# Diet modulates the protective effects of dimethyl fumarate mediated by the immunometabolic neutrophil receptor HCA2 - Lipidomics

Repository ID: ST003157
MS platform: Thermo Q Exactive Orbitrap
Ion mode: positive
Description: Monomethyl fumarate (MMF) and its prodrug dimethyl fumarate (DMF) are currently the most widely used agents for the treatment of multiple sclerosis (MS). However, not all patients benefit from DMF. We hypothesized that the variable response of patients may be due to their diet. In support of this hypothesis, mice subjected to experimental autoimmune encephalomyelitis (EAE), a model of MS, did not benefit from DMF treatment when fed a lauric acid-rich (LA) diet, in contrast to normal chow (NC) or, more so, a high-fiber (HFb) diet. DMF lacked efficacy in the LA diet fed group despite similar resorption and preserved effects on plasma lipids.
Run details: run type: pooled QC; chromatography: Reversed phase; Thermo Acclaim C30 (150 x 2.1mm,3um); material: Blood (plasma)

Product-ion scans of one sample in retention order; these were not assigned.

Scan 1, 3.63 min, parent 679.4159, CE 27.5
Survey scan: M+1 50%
75.9119   0.25
80.9242   0.26
91.9490   0.61
91.9540   0.41
150.1421   0.27
290.2229   0.29
582.4813   0.30
679.4194   1.00

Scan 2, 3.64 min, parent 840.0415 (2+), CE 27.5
123.8001   0.04
133.0864   0.33
137.0597   0.04
147.5205   0.04
161.3389   0.05
177.1120   0.12
180.9891   0.04
182.5771   0.05
309.2797   1.00
310.2844   0.11
390.2350   0.07
480.0922   0.07
743.7226   0.08
766.3662   0.08
799.1851   0.07
907.3606   0.08
1199.6072   0.08
1363.9521   0.10

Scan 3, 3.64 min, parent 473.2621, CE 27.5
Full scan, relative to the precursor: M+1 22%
68.0747   0.26
91.9545   0.31
114.1224   0.34
146.9826   0.70
327.2917   0.32
450.8885   0.32
473.2661   1.00

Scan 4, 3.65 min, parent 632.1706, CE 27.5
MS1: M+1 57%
53.0260   0.31
59.8983   0.27
91.9535   0.85
97.9299   0.42
118.8466   0.35
211.8370   0.36
276.8882   0.41
301.2803   0.38
493.2686   0.43
632.1696   1.00

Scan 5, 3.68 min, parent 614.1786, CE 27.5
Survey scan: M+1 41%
89.0598   0.14
91.9491   0.17
91.9546   0.15
133.0861   0.11
288.6992   0.08
300.7182   0.07
520.2202   0.07
555.1685   0.25
614.1857   1.00

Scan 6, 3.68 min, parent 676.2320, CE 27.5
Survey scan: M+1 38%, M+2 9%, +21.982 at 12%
91.9501   0.03
557.1661   0.09
616.1793   1.00

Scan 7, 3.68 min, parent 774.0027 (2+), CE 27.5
111.0444   0.03
115.6042   0.02
133.0865   0.33
177.1125   0.12
250.8410   0.03
257.8855   0.03
309.2801   1.00
310.2831   0.09
552.5257   0.05

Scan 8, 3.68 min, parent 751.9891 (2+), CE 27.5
106.1246   0.05
111.0444   0.08
112.0297   0.05
115.8475   0.05
133.0864   0.56
169.6204   0.06
177.1137   0.16
182.3999   0.05
197.2194   0.05
251.1763   0.05
309.2793   1.00
324.9019   0.06
1362.9386   0.06

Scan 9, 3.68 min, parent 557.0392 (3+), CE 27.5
140.5365   0.45
163.3955   0.51
165.6263   0.52
243.7054   0.69
357.5177   0.74
379.4585   1.00
1204.2223   0.97
1217.9653   0.99

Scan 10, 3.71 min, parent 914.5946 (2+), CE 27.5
133.0863   0.38
133.3609   0.04
177.1125   0.14
217.5485   0.06
253.7765   0.08
288.3309   0.06
309.2797   1.00
310.2843   0.22

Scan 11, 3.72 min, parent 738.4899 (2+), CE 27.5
101.9171   0.03
111.0450   0.04
130.6824   0.03
131.0716   0.04
133.0863   0.44
137.0603   0.04
155.0708   0.06
177.1135   0.10
184.0755   0.07
195.1232   0.04
199.0970   0.05
239.1518   0.05
283.1771   0.06
295.3619   0.03
309.2795   1.00
309.3149   0.06
310.2844   0.06
375.2030   0.05
533.2349   0.03
654.9080   0.03
1160.6534   0.04

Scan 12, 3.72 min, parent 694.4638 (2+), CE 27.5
133.0865   0.68
201.8695   0.23
309.2802   1.00

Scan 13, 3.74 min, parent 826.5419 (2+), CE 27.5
131.0703   0.02
133.0865   0.29
137.0600   0.02
155.0707   0.03
165.5006   0.02
175.0976   0.02
177.1126   0.10
244.2794   0.02
283.1759   0.03
300.7778   0.03
309.2796   1.00
310.2819   0.03
311.2954   0.03
331.1729   0.03
405.2526   0.02
436.8858   0.02
537.3629   0.04
623.1451   0.03
754.0240   0.03
999.4136   0.03
1234.7183   0.03

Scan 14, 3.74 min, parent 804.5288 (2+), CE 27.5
111.0440   0.02
131.0704   0.02
133.0864   0.26
155.0709   0.03
175.0960   0.02
177.1122   0.08
221.1391   0.03
228.0192   0.02
244.0515   0.02
253.2317   0.02
269.8794   0.02
278.2591   0.02
304.1799   0.02
309.2797   1.00
310.2821   0.05
331.1744   0.02
352.0564   0.03
369.3453   0.02
375.2074   0.04
1006.8250   0.03
1408.2083   0.04

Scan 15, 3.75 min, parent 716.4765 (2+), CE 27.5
107.0716   0.07
133.0865   0.33
174.9236   0.09
177.1127   0.09
184.0748   0.09
217.8038   0.07
231.6422   0.07
302.4308   0.07
309.2798   1.00
752.5532   0.08
768.2639   0.09
1369.6121   0.10

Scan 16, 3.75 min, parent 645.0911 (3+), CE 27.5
133.0857   0.22
146.5147   0.28
160.8045   0.22
194.2010   0.24
199.0600   0.23
245.5711   0.32
309.2790   0.30
387.8538   0.40
465.2381   1.00
920.2008   0.40
1011.4616   0.47
1300.7032   0.45
1527.2241   0.46

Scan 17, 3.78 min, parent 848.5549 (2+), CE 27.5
117.0914   0.03
132.3008   0.03
133.0865   0.34
136.4118   0.03
163.3535   0.03
177.1129   0.06
180.4685   0.04
309.2793   1.00
407.8907   0.05
422.5393   0.05
487.5520   0.06
664.1227   0.06
955.7193   0.07

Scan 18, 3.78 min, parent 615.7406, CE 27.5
89.0603   0.05
91.9519   0.10
149.1919   0.05
380.6692   0.05
557.1656   1.00

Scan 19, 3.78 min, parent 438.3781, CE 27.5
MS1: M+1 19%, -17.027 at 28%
61.9291   0.29
84.9945   0.35
91.9476   0.42
91.9530   1.00
97.0826   0.34
161.9251   0.34
257.1347   0.41
340.8951   0.38
341.4117   0.34

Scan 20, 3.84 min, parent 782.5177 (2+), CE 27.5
117.3417   0.05
129.7029   0.06
133.0860   0.15
137.0604   0.07
161.8373   0.06
177.1120   0.11
184.0736   0.33
186.1527   0.07
189.1234   0.07
212.5141   0.07
216.7310   0.07
239.1499   0.10
241.8100   0.08
255.8342   0.10
272.5461   0.08
285.9865   0.08
309.2801   1.00
530.7551   0.09

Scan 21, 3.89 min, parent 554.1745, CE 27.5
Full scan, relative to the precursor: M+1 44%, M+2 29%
63.9829   0.43
71.0858   0.57
89.0602   0.65
91.9518   1.00
103.0395   0.73
104.1075   0.71
106.0421   0.49

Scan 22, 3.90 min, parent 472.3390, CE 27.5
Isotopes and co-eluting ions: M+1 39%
77.0579   0.08
77.0879   0.07
91.9515   0.26
136.1013   0.09
360.2157   0.11
416.2795   0.12
446.9214   0.08
472.3420   1.00

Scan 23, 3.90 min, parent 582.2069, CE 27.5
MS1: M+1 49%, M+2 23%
68.6950   0.40
84.6371   0.52
91.9488   0.98
91.9538   1.00
105.7224   0.46
128.5501   0.47
132.9291   0.51
154.5866   0.45
202.5338   0.46

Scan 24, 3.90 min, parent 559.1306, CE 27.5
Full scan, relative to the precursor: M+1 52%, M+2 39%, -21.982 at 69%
50.0735   0.15
70.9167   0.22
91.9527   0.62
104.1068   0.26
485.2480   0.26
559.1327   1.00

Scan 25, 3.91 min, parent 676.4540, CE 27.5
73.9577   0.03
86.0971   0.03
91.9496   0.09
91.9549   0.03
184.0739   1.00
206.0253   0.03
557.1651   0.10
616.1788   0.85

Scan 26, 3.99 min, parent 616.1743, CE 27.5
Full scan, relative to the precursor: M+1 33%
75.0865   0.03
104.1077   0.05
219.9731   0.03
235.8402   0.04
489.2877   0.05
557.1631   0.26
616.1789   1.00

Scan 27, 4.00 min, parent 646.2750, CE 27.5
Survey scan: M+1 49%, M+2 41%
76.0474   0.46
86.9921   0.52
89.0601   0.94
91.9505   1.00
104.1074   0.86
125.9105   0.66
226.0138   0.92
305.9813   0.76
578.1960   0.51
617.9918   0.65

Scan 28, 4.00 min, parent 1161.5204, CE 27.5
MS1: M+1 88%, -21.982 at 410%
87.0544   0.15
91.9498   0.63
91.9548   0.23
104.1076   1.00
112.9929   0.17
171.0824   0.20
212.9296   0.18
309.6981   0.16
417.7831   0.20
420.3573   0.17
487.2758   0.73
546.3561   0.26
608.1846   0.23
616.1904   0.23
630.1952   1.00
701.2631   0.23
876.6115   0.21
1161.5126   0.24

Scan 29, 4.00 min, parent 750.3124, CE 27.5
91.9485   0.91
91.9543   1.00
104.1076   0.99
144.1036   0.40
166.0142   0.46
184.0751   0.65
312.2417   0.42
368.4106   0.46
426.4315   0.39
487.2823   0.59
541.5156   0.61
740.8281   0.48

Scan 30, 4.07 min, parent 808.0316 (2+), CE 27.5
113.6938   0.36
116.3591   0.38
135.0753   0.45
139.4240   0.49
180.9660   0.52
184.0727   0.75
195.5774   0.52
216.1513   0.53
412.0379   0.65
599.9435   0.77
786.8644   0.82
1025.6438   1.00
